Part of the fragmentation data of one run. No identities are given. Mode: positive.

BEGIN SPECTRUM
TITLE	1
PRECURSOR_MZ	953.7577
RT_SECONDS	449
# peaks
75.007   61
85.066   24
93.021   247
133.022   31
253.272   22
327.315   54
345.326   999
346.329   244
347.334   27
423.340   59
END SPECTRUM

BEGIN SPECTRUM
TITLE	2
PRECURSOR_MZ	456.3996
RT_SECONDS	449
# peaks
84.993   753
85.997   31
95.052   19
109.071   14
144.075   100
184.051   18
295.287   28
397.325   176
398.326   42
456.399   999
END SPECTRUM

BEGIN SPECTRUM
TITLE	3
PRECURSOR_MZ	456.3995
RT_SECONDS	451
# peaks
84.993   726
85.998   32
95.053   37
144.075   86
184.050   39
295.286   30
397.324   162
398.326   49
453.325   16
456.399   999
END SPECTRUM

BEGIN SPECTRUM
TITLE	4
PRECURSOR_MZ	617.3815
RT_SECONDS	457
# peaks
175.086   216
191.046   182
257.136   191
285.132   224
300.156   503
301.163   248
339.182   999
340.186   240
357.194   195
540.004   205
END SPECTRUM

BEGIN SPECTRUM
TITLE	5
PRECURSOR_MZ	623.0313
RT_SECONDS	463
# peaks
393.963   157
413.968   89
415.967   97
455.982   165
475.989   212
477.984   289
540.004   815
541.006   91
558.014   270
623.032   999
END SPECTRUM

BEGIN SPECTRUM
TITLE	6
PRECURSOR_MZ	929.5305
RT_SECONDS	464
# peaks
337.166   22
566.550   7
653.316   68
654.319   26
655.324   6
679.332   44
680.334   20
767.478   12
768.479   8
929.530   999
END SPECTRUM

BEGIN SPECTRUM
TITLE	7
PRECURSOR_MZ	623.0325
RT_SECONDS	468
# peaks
339.182   105
393.963   177
413.968   100
415.964   102
455.983   159
475.990   189
477.985   317
540.003   872
558.016   285
623.032   999
END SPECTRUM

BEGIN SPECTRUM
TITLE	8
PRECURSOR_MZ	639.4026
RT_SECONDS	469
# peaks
323.186   22
324.194   19
325.203   999
326.206   233
327.209   28
337.166   15
338.173   15
339.180   10
343.214   15
639.402   170
END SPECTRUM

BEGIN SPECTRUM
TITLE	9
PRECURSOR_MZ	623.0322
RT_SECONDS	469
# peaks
393.963   178
413.969   127
415.967   110
455.982   172
475.989   187
477.984   356
540.004   869
541.007   107
558.016   258
623.031   999
END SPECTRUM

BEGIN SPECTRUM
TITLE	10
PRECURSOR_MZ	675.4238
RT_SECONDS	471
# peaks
327.217   86
339.182   99
341.198   999
342.201   243
343.212   159
355.178   115
357.193   117
371.174   200
673.410   233
675.423   182
END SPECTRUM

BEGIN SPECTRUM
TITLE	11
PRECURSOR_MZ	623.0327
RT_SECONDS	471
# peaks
331.942   92
393.963   155
413.969   95
415.964   100
455.982   159
475.989   173
477.984   297
540.003   760
558.015   207
623.031   999
END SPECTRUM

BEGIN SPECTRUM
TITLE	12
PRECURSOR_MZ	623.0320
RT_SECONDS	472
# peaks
393.962   160
413.971   90
415.965   116
455.982   166
475.988   144
477.984   301
540.003   821
541.007   90
558.015   217
623.031   999
END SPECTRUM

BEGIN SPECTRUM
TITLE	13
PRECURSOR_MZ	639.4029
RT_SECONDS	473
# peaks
323.188   152
324.192   139
325.203   999
326.206   172
337.166   59
338.176   102
339.180   124
341.200   54
637.392   61
639.401   479
END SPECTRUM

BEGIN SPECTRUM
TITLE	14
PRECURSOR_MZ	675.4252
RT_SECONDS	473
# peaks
339.183   201
341.198   999
342.202   270
343.213   245
355.176   169
357.194   215
371.174   290
587.333   149
673.410   311
675.424   339
END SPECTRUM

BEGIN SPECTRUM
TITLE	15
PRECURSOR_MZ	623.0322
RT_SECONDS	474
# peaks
331.941   98
393.961   186
413.971   141
415.968   103
455.981   152
475.989   189
477.984   335
540.004   863
558.015   288
623.031   999
END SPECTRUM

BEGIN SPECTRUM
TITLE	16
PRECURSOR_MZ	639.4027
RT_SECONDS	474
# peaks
323.186   181
324.194   274
325.203   999
326.206   309
338.176   162
339.180   140
351.143   65
357.191   62
637.391   125
639.404   623
END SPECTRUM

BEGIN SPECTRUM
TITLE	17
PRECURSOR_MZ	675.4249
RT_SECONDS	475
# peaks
339.183   174
340.190   396
341.198   999
342.201   283
343.213   237
356.185   269
357.193   195
371.174   260
673.412   417
675.426   356
END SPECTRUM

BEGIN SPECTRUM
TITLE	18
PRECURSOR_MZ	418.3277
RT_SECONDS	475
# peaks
81.032   68
95.053   103
106.985   95
109.070   89
111.086   64
119.058   85
123.087   129
124.014   999
126.009   124
343.183   81
END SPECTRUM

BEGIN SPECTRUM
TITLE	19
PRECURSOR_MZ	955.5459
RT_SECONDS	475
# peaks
334.236   7
355.214   8
390.022   7
639.403   9
679.332   117
680.333   41
681.341   11
793.490   15
794.489   7
955.545   999
END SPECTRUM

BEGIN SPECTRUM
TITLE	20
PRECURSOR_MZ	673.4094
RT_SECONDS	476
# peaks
213.069   331
339.183   267
340.190   999
341.197   592
355.177   184
356.185   485
357.192   348
371.174   146
671.418   168
673.409   671
END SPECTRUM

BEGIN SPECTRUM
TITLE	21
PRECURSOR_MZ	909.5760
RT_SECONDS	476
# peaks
184.051   66
459.302   40
653.313   60
654.320   38
655.324   72
656.335   34
905.530   473
906.532   999
907.535   391
909.577   188
END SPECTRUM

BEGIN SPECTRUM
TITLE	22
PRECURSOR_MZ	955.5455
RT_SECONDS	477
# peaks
333.230   6
347.084   6
517.276   9
639.393   5
679.332   105
680.338   36
681.339   11
793.491   15
794.489   7
955.546   999
END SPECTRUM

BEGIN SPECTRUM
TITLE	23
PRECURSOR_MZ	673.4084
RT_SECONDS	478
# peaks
213.069   374
339.181   317
340.190   933
341.197   999
342.200   221
355.179   256
356.186   589
357.194   378
671.424   436
673.415   700
END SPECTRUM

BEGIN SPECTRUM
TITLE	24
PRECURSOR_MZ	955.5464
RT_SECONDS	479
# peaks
307.213   5
639.401   6
653.316   68
654.322   20
679.327   8
705.352   23
706.351   8
793.493   11
794.495   6
955.545   999
END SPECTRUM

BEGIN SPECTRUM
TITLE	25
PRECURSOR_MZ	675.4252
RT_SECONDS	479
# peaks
327.218   599
340.188   368
341.199   735
343.214   664
355.177   402
356.186   751
357.192   594
371.174   999
673.412   704
675.425   969
END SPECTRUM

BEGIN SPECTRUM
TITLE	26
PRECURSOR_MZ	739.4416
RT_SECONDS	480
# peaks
184.051   298
305.199   36
361.266   42
489.243   167
490.246   51
491.258   142
492.260   34
720.546   35
737.472   63
739.442   999
END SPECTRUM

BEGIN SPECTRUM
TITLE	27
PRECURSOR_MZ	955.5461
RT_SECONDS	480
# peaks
307.216   6
347.085   9
653.316   91
654.322   32
655.322   6
679.330   8
705.350   39
706.355   12
793.489   12
955.546   999
END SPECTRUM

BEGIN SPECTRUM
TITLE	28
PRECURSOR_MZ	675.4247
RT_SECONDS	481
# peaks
327.217   299
339.185   359
341.198   694
343.214   999
355.178   363
356.185   450
357.192   472
371.173   539
673.438   959
675.423   867
END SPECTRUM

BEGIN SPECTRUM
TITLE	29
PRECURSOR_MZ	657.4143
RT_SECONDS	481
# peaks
339.183   491
340.188   255
341.199   848
342.205   197
353.198   248
355.178   480
356.183   170
357.193   315
655.405   633
657.415   999
END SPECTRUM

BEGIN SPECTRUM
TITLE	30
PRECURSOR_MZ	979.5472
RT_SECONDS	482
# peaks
184.053   11
405.131   15
515.259   12
677.318   71
678.318   21
705.350   45
706.349   18
817.489   15
977.650   15
979.546   999
END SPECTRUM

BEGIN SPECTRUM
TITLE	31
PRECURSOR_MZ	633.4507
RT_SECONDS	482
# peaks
119.056   476
145.075   437
159.090   450
161.108   384
173.110   391
331.218   394
630.440   613
631.435   699
631.472   777
633.450   999
END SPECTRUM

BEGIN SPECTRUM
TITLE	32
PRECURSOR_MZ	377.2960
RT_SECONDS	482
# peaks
109.033   42
121.070   27
123.050   111
133.073   35
179.120   999
180.123   186
193.138   74
321.229   91
359.284   62
377.297   354
END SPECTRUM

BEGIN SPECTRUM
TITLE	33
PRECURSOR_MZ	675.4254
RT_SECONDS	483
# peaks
339.183   363
341.198   999
342.203   284
343.214   550
356.185   315
357.192   306
371.175   294
673.414   329
673.435   343
675.428   501
END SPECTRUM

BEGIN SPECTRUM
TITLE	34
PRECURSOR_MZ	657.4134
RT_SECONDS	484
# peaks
339.182   458
340.189   312
341.197   708
342.200   235
355.179   649
357.193   334
371.175   224
373.190   192
655.399   514
657.414   999
END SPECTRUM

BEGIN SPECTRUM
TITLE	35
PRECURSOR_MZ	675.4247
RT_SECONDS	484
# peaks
327.218   465
339.183   422
341.200   999
343.214   569
355.179   359
356.184   780
357.193   614
371.173   567
673.417   627
675.425   698
END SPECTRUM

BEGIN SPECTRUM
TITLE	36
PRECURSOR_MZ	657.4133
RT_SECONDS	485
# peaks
339.181   269
340.189   147
341.199   999
342.203   200
355.178   280
357.195   174
371.176   81
373.190   111
655.400   285
657.414   845
END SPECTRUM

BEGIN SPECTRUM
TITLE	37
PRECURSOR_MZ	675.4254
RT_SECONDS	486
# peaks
339.184   513
341.199   999
343.214   478
355.178   555
356.184   701
357.194   699
371.174   473
672.431   369
673.420   908
675.425   988
END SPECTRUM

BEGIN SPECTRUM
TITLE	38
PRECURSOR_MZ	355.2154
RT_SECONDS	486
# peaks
105.039   49
109.033   49
123.084   52
131.059   49
133.077   54
148.058   41
152.038   34
157.075   39
230.123   88
355.216   999
END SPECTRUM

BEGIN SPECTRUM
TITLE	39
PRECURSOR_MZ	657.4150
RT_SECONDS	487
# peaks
339.183   337
340.187   185
341.198   809
342.203   244
355.178   434
356.181   141
357.194   276
371.175   133
655.403   364
657.414   999
END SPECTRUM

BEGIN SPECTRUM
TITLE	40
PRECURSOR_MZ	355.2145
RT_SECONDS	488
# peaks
93.036   47
95.016   51
95.055   55
123.085   40
146.078   56
161.105   40
189.141   41
230.125   77
250.969   40
355.214   999
END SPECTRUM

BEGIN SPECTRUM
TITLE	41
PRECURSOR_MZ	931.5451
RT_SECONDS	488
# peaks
184.052   14
566.549   21
567.548   12
655.328   47
656.337   22
679.328   49
680.329   14
769.487   16
770.493   11
931.545   999
END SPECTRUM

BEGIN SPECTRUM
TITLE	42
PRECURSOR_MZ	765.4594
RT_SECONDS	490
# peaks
86.060   12
124.971   14
184.051   999
185.054   40
428.368   31
489.242   175
490.245   45
517.274   136
518.277   34
765.458   995
END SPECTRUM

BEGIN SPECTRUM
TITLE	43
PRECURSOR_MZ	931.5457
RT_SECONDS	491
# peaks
184.052   174
566.546   377
567.545   166
613.426   134
614.416   91
679.331   99
765.459   179
928.557   100
928.678   105
931.547   999
END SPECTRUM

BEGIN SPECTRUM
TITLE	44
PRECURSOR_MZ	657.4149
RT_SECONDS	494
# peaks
310.179   231
339.183   719
340.187   300
341.198   999
342.203   224
355.177   681
357.194   442
371.176   250
655.409   702
657.417   993
END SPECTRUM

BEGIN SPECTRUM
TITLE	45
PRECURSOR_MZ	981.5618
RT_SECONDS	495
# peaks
341.205   12
653.316   35
654.315   15
679.332   18
706.353   11
731.370   36
819.497   12
978.619   12
979.662   17
981.561   999
END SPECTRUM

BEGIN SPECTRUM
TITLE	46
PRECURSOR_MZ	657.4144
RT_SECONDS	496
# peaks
325.201   205
339.182   817
340.187   336
341.196   847
342.202   233
355.178   515
357.195   330
371.174   215
655.421   654
657.419   999
END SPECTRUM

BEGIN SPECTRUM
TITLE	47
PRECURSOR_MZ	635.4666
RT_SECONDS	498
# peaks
121.071   511
147.089   617
159.093   565
171.092   492
173.109   533
251.075   981
307.216   938
632.419   956
633.427   913
635.464   999
END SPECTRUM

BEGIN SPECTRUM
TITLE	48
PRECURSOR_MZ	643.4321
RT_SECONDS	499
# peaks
264.254   90
325.201   218
339.180   108
341.197   372
342.202   96
357.194   259
502.494   144
520.506   175
641.419   987
643.432   999
END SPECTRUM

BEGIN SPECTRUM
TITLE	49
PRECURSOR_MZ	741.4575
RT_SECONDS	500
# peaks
184.051   507
307.214   51
491.257   294
492.264   75
555.496   30
613.556   27
681.485   40
738.556   35
739.567   29
741.458   999
END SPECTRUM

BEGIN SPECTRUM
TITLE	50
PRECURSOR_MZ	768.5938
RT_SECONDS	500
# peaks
124.971   18
184.051   999
185.054   52
186.057   15
491.259   37
515.259   42
517.271   14
765.458   258
766.461   174
768.593   67
END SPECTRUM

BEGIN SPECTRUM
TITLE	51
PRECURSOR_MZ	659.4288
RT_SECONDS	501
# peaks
309.171   164
339.182   560
340.186   170
341.198   515
355.177   300
357.194   354
371.174   174
656.431   200
657.416   702
659.429   999
END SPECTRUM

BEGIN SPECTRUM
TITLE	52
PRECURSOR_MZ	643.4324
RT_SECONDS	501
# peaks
264.255   124
325.202   185
341.197   337
355.180   120
357.195   177
388.193   205
502.496   158
520.506   187
641.415   871
643.432   999
END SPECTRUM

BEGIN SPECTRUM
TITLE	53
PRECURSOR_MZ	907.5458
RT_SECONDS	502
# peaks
104.075   32
184.051   24
207.978   18
493.269   20
655.330   68
656.332   30
739.476   22
741.457   20
904.597   21
907.545   999
END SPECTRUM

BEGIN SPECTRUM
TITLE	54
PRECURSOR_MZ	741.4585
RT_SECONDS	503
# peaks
184.051   483
489.242   157
490.248   40
491.251   23
493.273   122
494.276   51
613.552   21
681.482   31
739.544   22
741.458   999
END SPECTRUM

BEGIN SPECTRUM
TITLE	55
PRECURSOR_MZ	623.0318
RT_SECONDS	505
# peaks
331.943   93
393.963   157
413.969   124
415.964   114
455.982   140
475.988   197
477.985   309
540.004   775
558.016   245
623.032   999
END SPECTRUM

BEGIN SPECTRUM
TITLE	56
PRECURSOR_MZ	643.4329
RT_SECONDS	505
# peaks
264.251   60
325.200   57
341.196   137
355.179   99
357.195   85
502.497   86
520.507   54
640.407   65
641.417   500
643.433   999
END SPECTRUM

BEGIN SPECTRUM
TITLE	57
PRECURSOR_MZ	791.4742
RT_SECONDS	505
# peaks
104.074   28
146.956   35
184.051   999
489.245   100
543.290   32
731.498   75
732.512   32
788.552   27
789.525   30
791.474   374
END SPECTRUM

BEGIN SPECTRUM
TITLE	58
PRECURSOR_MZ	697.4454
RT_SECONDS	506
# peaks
341.200   106
353.199   818
354.201   238
375.239   103
637.424   999
638.427   388
639.433   157
694.475   95
695.474   130
697.447   266
END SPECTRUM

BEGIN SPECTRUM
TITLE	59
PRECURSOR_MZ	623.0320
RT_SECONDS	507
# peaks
339.182   114
393.964   162
413.972   115
415.966   86
455.982   148
475.988   155
477.984   304
540.004   836
558.015   218
623.031   999
END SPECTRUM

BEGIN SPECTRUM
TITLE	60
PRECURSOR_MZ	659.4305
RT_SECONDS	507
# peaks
309.172   152
339.182   345
341.198   587
343.214   171
355.178   198
355.212   148
357.194   302
371.174   155
657.444   999
659.431   872
END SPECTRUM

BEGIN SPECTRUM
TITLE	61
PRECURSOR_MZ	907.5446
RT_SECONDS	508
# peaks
104.075   12
184.050   11
313.263   8
651.303   28
652.300   11
659.366   79
660.362   27
745.489   9
746.495   9
907.545   999
END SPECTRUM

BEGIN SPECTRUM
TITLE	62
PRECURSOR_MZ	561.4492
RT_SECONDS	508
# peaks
121.072   89
133.073   210
145.078   91
147.091   205
203.160   97
213.144   308
231.155   238
305.199   157
313.261   999
314.265   195
END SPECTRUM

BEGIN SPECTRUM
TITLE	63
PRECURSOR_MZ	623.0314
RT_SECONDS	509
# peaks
309.206   629
310.210   151
337.166   200
393.963   197
455.981   139
475.990   148
477.985   307
540.003   833
558.015   256
623.031   999
END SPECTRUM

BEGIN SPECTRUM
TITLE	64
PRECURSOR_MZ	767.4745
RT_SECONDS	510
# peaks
86.061   11
184.051   530
185.055   28
307.219   12
333.229   15
491.258   160
492.261   43
517.274   102
518.278   31
767.473   999
END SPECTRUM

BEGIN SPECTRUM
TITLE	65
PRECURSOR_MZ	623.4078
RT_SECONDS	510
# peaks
309.207   999
310.210   191
337.167   247
338.172   79
393.964   79
475.990   78
477.985   142
540.003   394
558.014   129
623.407   146
END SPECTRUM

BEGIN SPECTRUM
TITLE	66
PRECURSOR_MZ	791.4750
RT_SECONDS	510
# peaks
104.075   17
184.051   268
243.066   15
333.230   11
515.258   153
516.263   43
517.274   149
518.276   41
731.505   12
791.474   999
END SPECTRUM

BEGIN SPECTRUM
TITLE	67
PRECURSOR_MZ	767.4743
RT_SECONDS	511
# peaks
161.107   17
184.051   650
185.055   32
321.304   20
333.230   21
491.257   184
492.262   52
517.274   133
518.279   42
767.474   999
END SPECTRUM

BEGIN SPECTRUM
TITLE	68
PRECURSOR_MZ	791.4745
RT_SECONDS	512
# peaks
104.075   31
184.051   473
243.067   29
515.259   148
516.265   57
517.273   162
518.277   47
731.498   49
788.550   18
791.474   999
END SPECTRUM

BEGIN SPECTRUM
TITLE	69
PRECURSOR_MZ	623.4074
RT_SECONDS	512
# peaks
309.206   895
310.209   172
337.167   150
393.963   194
415.966   141
455.981   177
475.990   218
477.985   352
540.003   999
558.015   357
END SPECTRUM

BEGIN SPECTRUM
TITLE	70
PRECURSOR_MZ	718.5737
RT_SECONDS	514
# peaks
86.062   17
104.075   71
124.970   18
132.074   20
184.051   999
185.054   44
325.263   64
399.208   18
537.486   91
538.486   20
END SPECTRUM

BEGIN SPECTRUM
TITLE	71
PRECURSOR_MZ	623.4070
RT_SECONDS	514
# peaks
309.206   999
310.210   229
337.167   158
338.171   42
455.982   27
475.990   31
477.985   51
540.003   129
558.014   39
623.408   50
END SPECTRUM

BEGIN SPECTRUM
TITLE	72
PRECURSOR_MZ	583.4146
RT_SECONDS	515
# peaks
121.071   679
133.072   752
135.089   831
145.075   685
147.091   871
173.109   784
267.194   722
269.211   923
537.405   779
583.412   999
END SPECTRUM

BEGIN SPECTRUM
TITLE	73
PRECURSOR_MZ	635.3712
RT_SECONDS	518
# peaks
159.092   31
309.229   37
321.170   999
322.174   212
337.167   241
338.170   43
339.183   95
355.177   35
632.472   32
633.445   42
END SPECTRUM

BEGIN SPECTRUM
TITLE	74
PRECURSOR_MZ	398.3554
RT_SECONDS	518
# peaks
72.006   101
107.059   17
142.095   999
143.099   105
147.092   24
160.109   505
161.114   36
173.111   16
184.867   25
205.072   16
END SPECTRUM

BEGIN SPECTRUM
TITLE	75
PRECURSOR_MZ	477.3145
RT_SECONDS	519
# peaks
125.031   126
135.017   62
153.029   494
154.032   58
171.042   382
305.159   76
365.185   201
366.188   46
417.290   119
477.314   999
END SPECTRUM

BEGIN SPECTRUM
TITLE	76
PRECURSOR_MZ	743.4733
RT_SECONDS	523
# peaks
184.051   419
185.053   19
309.232   13
313.261   14
491.259   111
492.262   36
493.274   106
494.279   29
495.288   22
743.474   999
END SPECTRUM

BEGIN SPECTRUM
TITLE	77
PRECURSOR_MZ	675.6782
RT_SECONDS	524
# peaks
303.292   230
321.303   317
325.201   212
338.329   999
339.181   247
339.333   254
341.197   463
355.214   161
548.538   235
673.442   594
END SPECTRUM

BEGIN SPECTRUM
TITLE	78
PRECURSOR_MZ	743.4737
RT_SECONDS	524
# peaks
184.051   607
185.054   35
309.230   26
355.215   20
491.257   145
492.260   52
493.272   109
494.276   27
495.290   25
743.473   999
END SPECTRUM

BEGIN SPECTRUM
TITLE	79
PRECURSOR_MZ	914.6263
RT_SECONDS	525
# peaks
104.076   452
257.209   643
280.251   646
554.492   559
555.492   310
572.502   378
910.722   624
911.571   375
911.723   999
912.728   424
END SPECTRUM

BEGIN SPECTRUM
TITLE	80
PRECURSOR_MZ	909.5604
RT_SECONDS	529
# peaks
104.075   10
184.052   9
313.260   9
653.318   30
654.319   10
659.363   71
660.365   23
747.504   12
892.640   7
909.561   999
END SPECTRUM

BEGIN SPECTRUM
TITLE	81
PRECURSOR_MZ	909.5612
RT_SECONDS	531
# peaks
104.074   33
184.052   23
259.154   52
589.389   24
653.315   27
659.365   55
851.557   23
892.633   38
893.637   24
909.561   999
END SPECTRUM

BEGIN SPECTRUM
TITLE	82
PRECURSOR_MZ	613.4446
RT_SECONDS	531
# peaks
84.993   115
193.138   179
295.177   516
296.178   111
341.197   106
357.195   255
610.505   854
611.429   591
611.506   349
613.444   999
END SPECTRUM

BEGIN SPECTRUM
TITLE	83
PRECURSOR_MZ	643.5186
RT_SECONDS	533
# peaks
262.238   607
263.241   133
280.249   254
500.479   980
501.482   381
502.489   89
518.490   999
519.493   404
520.499   100
641.418   110
END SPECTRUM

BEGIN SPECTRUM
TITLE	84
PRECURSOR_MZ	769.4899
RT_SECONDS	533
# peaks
184.051   490
185.055   30
321.306   10
493.274   123
494.278   31
495.284   12
517.274   130
518.278   41
767.583   9
769.490   999
END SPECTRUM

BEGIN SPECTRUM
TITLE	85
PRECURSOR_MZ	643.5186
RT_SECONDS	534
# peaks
262.238   658
263.240   149
280.250   233
281.253   58
500.479   973
501.482   381
502.487   82
518.490   999
519.494   371
520.499   80
END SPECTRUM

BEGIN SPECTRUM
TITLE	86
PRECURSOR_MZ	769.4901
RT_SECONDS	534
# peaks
124.971   15
184.051   717
185.055   50
321.302   24
493.274   122
494.277   40
517.276   147
518.275   51
625.517   16
769.490   999
END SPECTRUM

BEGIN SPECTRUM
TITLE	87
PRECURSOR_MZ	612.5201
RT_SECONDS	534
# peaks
84.993   156
177.141   54
195.153   70
257.233   40
295.177   62
297.193   229
298.196   46
357.194   40
610.505   122
612.520   999
END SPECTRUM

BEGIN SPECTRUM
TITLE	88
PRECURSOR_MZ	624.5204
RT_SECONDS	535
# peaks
165.139   38
207.154   53
393.963   30
455.982   32
475.990   34
477.985   46
540.004   128
558.016   44
622.029   999
624.519   308
END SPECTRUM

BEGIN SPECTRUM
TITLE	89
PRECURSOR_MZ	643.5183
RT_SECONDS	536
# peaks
262.238   689
263.241   140
280.249   255
281.253   51
500.479   999
501.483   400
502.487   70
518.490   974
519.494   358
520.497   64
END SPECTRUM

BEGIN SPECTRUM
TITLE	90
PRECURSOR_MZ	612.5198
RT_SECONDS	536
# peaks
84.993   141
177.141   56
195.153   73
239.220   41
257.232   36
295.177   35
297.193   249
298.196   47
610.505   62
612.519   999
END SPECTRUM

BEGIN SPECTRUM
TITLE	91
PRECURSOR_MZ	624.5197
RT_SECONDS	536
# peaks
84.993   25
165.139   46
189.142   25
207.154   56
393.963   26
477.985   37
540.004   121
558.016   37
622.029   999
624.520   365
END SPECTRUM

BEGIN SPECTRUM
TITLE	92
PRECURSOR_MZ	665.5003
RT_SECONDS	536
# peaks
129.974   147
147.988   928
538.517   87
540.473   999
541.476   345
542.480   55
558.485   957
559.488   384
663.466   107
665.500   943
END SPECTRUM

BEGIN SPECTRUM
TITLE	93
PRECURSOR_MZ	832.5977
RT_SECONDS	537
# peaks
104.075   312
132.074   259
184.051   327
665.488   261
706.496   314
746.524   739
747.527   326
786.555   410
829.645   394
832.598   999
END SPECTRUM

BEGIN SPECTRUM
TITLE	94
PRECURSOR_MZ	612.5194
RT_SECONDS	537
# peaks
84.993   148
144.075   34
177.141   51
195.153   71
239.219   41
257.231   36
297.193   236
298.197   47
610.503   36
612.519   999
END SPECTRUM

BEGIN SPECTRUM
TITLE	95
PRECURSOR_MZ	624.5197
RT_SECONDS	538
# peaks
84.993   36
165.140   58
189.142   32
207.154   61
455.982   30
477.985   42
540.004   128
558.015   39
622.029   999
624.520   498
END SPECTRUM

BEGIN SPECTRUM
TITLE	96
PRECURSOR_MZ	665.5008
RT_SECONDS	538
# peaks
129.974   152
147.987   940
538.516   91
540.473   999
541.476   370
558.484   847
559.488   413
560.493   88
663.458   87
665.499   947
END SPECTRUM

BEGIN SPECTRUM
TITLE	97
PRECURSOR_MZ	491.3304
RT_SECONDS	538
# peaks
139.052   12
165.065   27
267.069   14
325.197   16
377.182   12
379.201   250
380.202   61
381.215   28
488.368   11
491.330   999
END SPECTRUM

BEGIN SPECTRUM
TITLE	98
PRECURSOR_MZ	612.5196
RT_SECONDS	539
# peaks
84.993   147
144.075   34
177.141   59
195.153   68
239.220   36
257.232   42
297.193   256
298.197   47
610.503   29
612.519   999
END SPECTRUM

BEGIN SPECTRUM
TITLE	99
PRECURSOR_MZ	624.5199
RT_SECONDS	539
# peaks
84.993   43
165.139   70
207.154   82
309.194   30
393.963   33
477.985   42
540.004   127
558.015   45
622.029   999
624.519   593
END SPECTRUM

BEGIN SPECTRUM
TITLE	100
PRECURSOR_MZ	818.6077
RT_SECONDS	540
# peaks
104.076   188
146.956   217
184.051   688
635.537   235
759.533   865
760.536   392
798.589   292
799.599   191
816.603   999
818.607   709
END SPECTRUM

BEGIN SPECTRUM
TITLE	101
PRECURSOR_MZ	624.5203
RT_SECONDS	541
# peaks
84.993   44
165.140   63
189.142   37
207.155   78
475.989   30
477.985   41
540.003   117
558.015   38
622.029   999
624.520   634
END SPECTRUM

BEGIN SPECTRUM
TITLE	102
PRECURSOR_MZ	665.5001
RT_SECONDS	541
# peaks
129.975   155
147.987   838
359.207   111
538.517   108
540.473   999
541.476   358
558.484   921
559.489   340
663.462   85
665.500   974
END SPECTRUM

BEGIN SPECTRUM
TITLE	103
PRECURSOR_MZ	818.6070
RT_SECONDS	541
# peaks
104.076   132
146.956   218
184.051   596
613.555   134
635.537   219
759.533   868
760.535   420
798.594   269
816.603   999
818.607   764
END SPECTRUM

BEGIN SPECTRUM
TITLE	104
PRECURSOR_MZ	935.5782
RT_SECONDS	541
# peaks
184.049   64
518.495   56
575.427   51
659.363   106
681.581   49
921.608   54
932.646   83
933.641   114
933.708   61
935.577   999
END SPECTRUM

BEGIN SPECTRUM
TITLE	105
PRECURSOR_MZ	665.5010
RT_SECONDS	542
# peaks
129.975   210
147.987   993
538.518   123
540.473   997
541.477   418
542.480   84
558.485   990
559.488   500
663.458   87
665.500   999
END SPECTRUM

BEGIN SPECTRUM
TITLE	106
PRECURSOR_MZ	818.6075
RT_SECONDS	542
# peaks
104.074   219
146.955   240
184.051   659
635.538   273
759.533   966
760.537   454
761.539   153
798.592   272
816.603   999
818.607   695
END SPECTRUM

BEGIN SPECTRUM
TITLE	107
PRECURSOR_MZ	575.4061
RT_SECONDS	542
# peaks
119.056   42
133.072   27
147.091   38
149.106   41
161.108   41
289.164   430
290.165   50
573.401   50
573.455   39
575.406   999
END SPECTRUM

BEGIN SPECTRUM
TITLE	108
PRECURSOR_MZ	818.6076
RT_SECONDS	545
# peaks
104.075   223
132.074   194
146.956   261
184.051   804
635.542   239
759.534   816
760.537   404
798.591   243
816.601   999
818.607   638
END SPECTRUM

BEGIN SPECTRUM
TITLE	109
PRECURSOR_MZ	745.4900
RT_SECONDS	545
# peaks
124.971   16
184.051   999
185.053   65
428.365   17
491.259   13
493.273   80
494.279   29
495.288   31
743.497   19
745.490   503
END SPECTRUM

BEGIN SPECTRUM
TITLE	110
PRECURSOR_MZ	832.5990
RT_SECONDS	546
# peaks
104.075   358
132.074   296
184.051   416
665.495   262
666.462   577
706.491   999
707.494   450
829.639   460
830.647   291
832.597   897
END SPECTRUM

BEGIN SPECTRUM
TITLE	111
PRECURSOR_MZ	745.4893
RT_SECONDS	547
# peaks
86.062   13
124.970   11
184.051   769
185.055   45
309.230   21
428.366   16
493.275   238
494.277   70
495.284   19
745.490   999
END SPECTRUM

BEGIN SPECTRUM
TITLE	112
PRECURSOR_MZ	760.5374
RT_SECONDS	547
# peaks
124.970   9
184.051   429
185.054   22
349.190   12
480.291   9
598.485   23
757.505   13
757.570   25
758.559   25
760.537   999
END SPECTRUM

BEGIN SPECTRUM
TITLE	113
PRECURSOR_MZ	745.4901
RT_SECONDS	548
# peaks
86.061   15
124.971   19
184.051   999
185.055   67
428.366   15
493.274   93
494.278   37
495.289   15
603.531   12
745.489   455
END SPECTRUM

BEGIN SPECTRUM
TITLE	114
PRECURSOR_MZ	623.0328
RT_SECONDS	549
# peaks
207.154   73
393.963   163
413.970   116
415.967   104
455.981   143
475.991   156
477.985   303
540.004   856
558.015   259
623.033   999
END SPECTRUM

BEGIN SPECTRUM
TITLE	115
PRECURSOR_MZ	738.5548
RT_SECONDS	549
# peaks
184.051   999
260.222   256
280.249   215
361.265   316
540.479   122
558.486   183
613.557   148
614.559   112
735.515   130
738.555   114
END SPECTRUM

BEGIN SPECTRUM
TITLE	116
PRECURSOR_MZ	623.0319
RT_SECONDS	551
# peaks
325.203   199
393.964   148
413.972   91
415.968   101
455.981   136
475.989   146
477.984   283
540.004   761
558.015   235
623.032   999
END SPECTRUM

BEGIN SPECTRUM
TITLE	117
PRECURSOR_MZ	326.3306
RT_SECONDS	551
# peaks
91.020   25
93.037   22
109.069   27
119.057   27
145.074   28
147.090   31
171.090   24
282.300   41
284.318   118
326.331   999
END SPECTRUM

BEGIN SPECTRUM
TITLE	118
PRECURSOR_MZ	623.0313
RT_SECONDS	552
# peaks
325.202   401
331.942   110
393.963   203
415.963   129
455.982   175
475.989   219
477.986   357
540.003   978
558.016   283
623.031   999
END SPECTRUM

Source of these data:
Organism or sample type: Sarcophyton glaucum
MS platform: maXis
This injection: latitude and longitude as deposited: 7.21 N, 134.38 E; extract: dichloromethane-methanol (1:1); method: C18 reverse phase, ESI positive, maXis; genotype: clade D; material: soft coral tissue, dried
Project: Sarcophyton coral samples from Palau
